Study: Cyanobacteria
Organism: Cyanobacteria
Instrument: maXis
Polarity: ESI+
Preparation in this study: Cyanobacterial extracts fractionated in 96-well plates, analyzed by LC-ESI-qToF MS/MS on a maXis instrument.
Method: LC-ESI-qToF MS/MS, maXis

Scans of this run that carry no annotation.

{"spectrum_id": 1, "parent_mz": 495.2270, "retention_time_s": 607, "mass_to_charge": [120.0612,158.9619,188.0953,226.9514,242.2864,259.7948,342.1223,362.9209,447.3234,455.2614,463.2741,480.4445,492.5472,493.5480], "rel": [34,28,43,100,36,34,31,52,29,40,34,29,47,31]}

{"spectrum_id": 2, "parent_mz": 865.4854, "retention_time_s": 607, "mass_to_charge": [226.9492,359.2459,393.2946,394.3000,395.2994,480.5461,481.5597,494.5624,495.2973,496.3008,497.3011,498.2997,498.8975,536.3370], "rel": [6,2,54,17,3,3,2,3,100,42,4,2,5,3]}

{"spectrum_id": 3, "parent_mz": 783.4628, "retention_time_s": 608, "mass_to_charge": [281.1706,301.1393,393.2969,394.2995,395.3026,413.2650,414.2673,415.2708], "rel": [1,3,100,18,3,40,12,1]}

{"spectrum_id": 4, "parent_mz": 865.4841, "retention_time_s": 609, "mass_to_charge": [226.9501,362.9228,393.2956,394.3021,394.3573,395.3008,413.2647,480.5417,494.5649,495.2968,496.3009,497.3104,863.4799,863.6642], "rel": [7,4,67,11,4,5,7,6,7,100,52,13,5,4]}

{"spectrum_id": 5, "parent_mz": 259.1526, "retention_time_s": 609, "mass_to_charge": [88.0477,172.9801,174.9983,189.1281,207.1719,217.1115,217.9919,228.1486,235.8767,235.8981,240.2637,257.1001,257.1772,259.1536], "rel": [23,33,21,25,21,25,22,22,27,21,21,100,23,26]}

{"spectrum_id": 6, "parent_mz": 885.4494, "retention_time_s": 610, "mass_to_charge": [208.9629,226.9496,262.0638,270.9824,362.9249,413.2628,430.2647,492.5518,494.5633,495.3004,495.5697,496.3058,522.7967,755.5837], "rel": [12,17,13,17,24,31,12,16,100,18,30,12,12,13]}

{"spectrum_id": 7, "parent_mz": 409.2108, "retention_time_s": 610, "mass_to_charge": [109.0994,127.1121,135.0039,172.1100,257.2035,273.1461,277.0634,301.1382,330.2947,378.2333,406.2105,406.2466,407.1816,407.3061], "rel": [49,62,48,44,48,44,48,100,48,47,41,47,43,43]}

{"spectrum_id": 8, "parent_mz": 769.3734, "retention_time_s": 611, "mass_to_charge": [158.9628,159.9694,226.9505,294.9393,307.2277,362.9259,385.3207,430.9159,448.2329,484.2901,491.2594,498.8972,519.2883,566.8781], "rel": [100,30,94,28,37,43,30,50,29,28,40,51,38,35]}

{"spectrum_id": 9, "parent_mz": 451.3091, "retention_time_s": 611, "mass_to_charge": [184.8891,194.0995,209.1069,254.0225,284.2165,348.3591,381.2917,382.2958,401.1418,413.2649,414.3558,418.2409,430.8306,449.1798], "rel": [16,16,13,17,19,22,23,17,13,100,17,18,14,16]}

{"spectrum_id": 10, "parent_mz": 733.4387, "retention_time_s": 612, "mass_to_charge": [177.1264,226.9530,302.1725,393.2900,452.3749,475.1516,525.8358,595.9094,600.8788,669.4326,717.5099,729.4614,730.5644,733.4377], "rel": [57,95,62,100,52,55,57,57,74,52,56,90,70,93]}

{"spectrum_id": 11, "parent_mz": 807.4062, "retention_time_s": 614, "mass_to_charge": [226.9535,313.2719,314.2797,358.1535,414.2743,463.1858,497.3062,566.8922,569.3255,678.4271,719.4316,720.4392,789.5120,805.5228], "rel": [48,37,34,30,37,28,53,38,42,33,100,55,32,42]}

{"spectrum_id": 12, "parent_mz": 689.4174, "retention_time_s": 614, "mass_to_charge": [226.9464,299.2573,320.8570,362.9327,371.1512,408.9187,421.0375,533.4194,608.3161,613.1588,686.2036,686.4401,687.2021,687.5001], "rel": [100,42,48,46,41,44,42,44,49,100,59,47,61,66]}

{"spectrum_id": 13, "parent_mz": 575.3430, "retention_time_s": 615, "mass_to_charge": [147.0811,160.1207,179.0890,199.0932,226.9455,238.1009,323.1277,425.1383,449.2830,498.9281,509.4225,515.9189,543.3406,573.3431], "rel": [85,84,56,64,56,56,71,58,59,73,66,60,85,100]}

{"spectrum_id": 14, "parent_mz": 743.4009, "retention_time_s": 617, "mass_to_charge": [128.9512,226.9489,294.9370,300.0449,350.2435,420.8848,430.9060,469.9363,472.8950,522.6006,608.8615,736.4992,741.4725,741.5134], "rel": [46,100,46,49,89,48,60,45,57,77,53,45,46,85]}

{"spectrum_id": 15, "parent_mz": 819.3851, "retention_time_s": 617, "mass_to_charge": [93.0685,135.1262,175.1534,226.9523,265.9654,333.2296,517.2748,519.2803,536.3209,543.2880,544.2906,815.5095,816.5179,817.5151], "rel": [30,36,31,50,30,29,100,32,30,77,51,90,89,59]}

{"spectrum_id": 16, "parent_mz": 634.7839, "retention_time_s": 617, "mass_to_charge": [158.9638,226.9513,287.2022,294.9452,333.2443,362.9270,377.2657,392.8236,430.9096,569.3133,614.1577,631.4514,632.4522,632.4880], "rel": [48,99,32,75,48,100,36,30,86,84,32,41,73,58]}

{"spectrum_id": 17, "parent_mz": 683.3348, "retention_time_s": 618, "mass_to_charge": [162.0722,172.1173,179.1042,226.9479,242.9229,285.0919,329.0657,339.2863,352.9036,355.1123,407.9922,442.9397,447.9200,679.4921], "rel": [31,41,41,100,33,30,36,28,31,29,30,28,39,29]}

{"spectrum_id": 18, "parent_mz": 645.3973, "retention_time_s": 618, "mass_to_charge": [136.9293,184.8886,226.9506,258.1068,320.1291,325.1648,448.1475,498.0466,606.3082,610.9321,631.5672,642.4769,643.3503,643.4291], "rel": [66,66,100,68,75,77,69,80,68,75,65,70,89,92]}

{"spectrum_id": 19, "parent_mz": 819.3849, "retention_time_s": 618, "mass_to_charge": [226.9482,315.0979,327.3181,334.2455,413.2670,427.2804,517.2739,518.2800,522.5791,543.2906,691.3932,815.5185,816.5167,817.5480], "rel": [31,30,24,43,31,29,100,58,30,72,28,79,80,34]}

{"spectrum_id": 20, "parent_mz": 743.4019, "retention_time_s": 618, "mass_to_charge": [127.0426,129.0916,134.9970,175.1142,191.0896,226.9481,253.8448,265.9679,342.1183,362.9163,619.2184,696.8162,740.5703,741.4804], "rel": [57,62,45,54,51,100,60,47,47,86,46,46,55,71]}

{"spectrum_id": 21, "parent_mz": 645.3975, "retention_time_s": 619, "mass_to_charge": [163.0746,172.1150,226.9468,301.2080,316.1620,364.0587,472.9028,510.8461,559.3876,577.3701,611.4202,634.4268,643.3676,643.4907], "rel": [82,87,100,62,72,63,76,66,63,61,72,65,93,96]}

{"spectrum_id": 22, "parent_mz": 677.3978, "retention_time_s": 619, "mass_to_charge": [196.0837,199.0903,226.9467,230.1184,279.2469,362.9244,387.2483,404.9162,437.2387,495.9848,515.1860,642.9550,675.3683,675.4578], "rel": [58,57,86,59,55,65,59,92,52,52,70,53,53,100]}

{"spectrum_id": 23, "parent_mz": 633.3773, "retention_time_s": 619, "mass_to_charge": [155.0674,158.9612,197.9885,215.1867,220.9306,226.9472,243.1239,270.9767,362.9244,430.9114,498.8996,504.2656,631.3033,631.4471], "rel": [36,77,29,24,24,100,43,39,66,64,32,26,24,63]}

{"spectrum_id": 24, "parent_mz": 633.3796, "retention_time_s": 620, "mass_to_charge": [158.9644,160.9676,226.9496,264.2686,294.9421,362.9240,404.3044,430.9095,498.9064,566.8872,569.3046,630.4527,630.5233,631.4512], "rel": [47,16,69,16,21,79,20,100,47,19,18,20,20,40]}

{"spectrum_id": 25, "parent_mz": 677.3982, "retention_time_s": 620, "mass_to_charge": [105.0686,199.0990,226.9500,265.9695,336.9237,371.2505,406.9572,407.0294,419.6747,592.3693,613.3359,641.6094,675.4226,675.5369], "rel": [61,63,88,58,100,61,60,63,56,56,80,55,58,59]}

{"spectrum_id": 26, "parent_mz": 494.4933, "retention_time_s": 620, "mass_to_charge": [144.0754,158.9632,226.9517,270.3189,270.9705,276.1570,294.9312,300.2802,351.1985,362.9275,427.2946,455.1343,464.7867,492.5511], "rel": [61,61,100,67,65,54,85,57,57,66,61,61,63,65]}

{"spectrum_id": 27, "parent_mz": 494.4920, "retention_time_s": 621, "mass_to_charge": [90.9762,198.1542,226.9498,288.9280,294.9362,362.9251,395.1633,427.2838,453.7859,463.7840,491.2973,491.5382,492.2895,492.5486], "rel": [18,19,100,22,19,44,17,47,19,17,18,17,35,38]}

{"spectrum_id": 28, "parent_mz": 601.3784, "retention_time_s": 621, "mass_to_charge": [174.1496,186.1306,200.0943,226.9506,233.1714,253.0978,259.1158,312.3111,329.9701,430.8436,447.8335,598.3971,598.5048,599.8560], "rel": [59,54,56,100,57,57,56,68,57,60,71,65,85,55]}

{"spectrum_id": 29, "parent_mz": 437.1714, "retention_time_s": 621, "mass_to_charge": [149.1005,156.9790,185.9026,226.9606,227.1675,252.8857,325.8339,346.3164,354.9638,386.6856,407.8291,421.4787,428.3362,435.2100], "rel": [64,74,88,70,68,73,77,67,65,74,79,77,70,100]}

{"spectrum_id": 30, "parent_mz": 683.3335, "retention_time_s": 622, "mass_to_charge": [135.0875,185.1573,226.9483,253.1548,258.1526,305.1652,337.2748,374.1973,485.2809,587.5130,613.1843,616.4601,645.5928,679.4995], "rel": [83,65,65,65,69,64,78,86,64,67,68,88,100,75]}
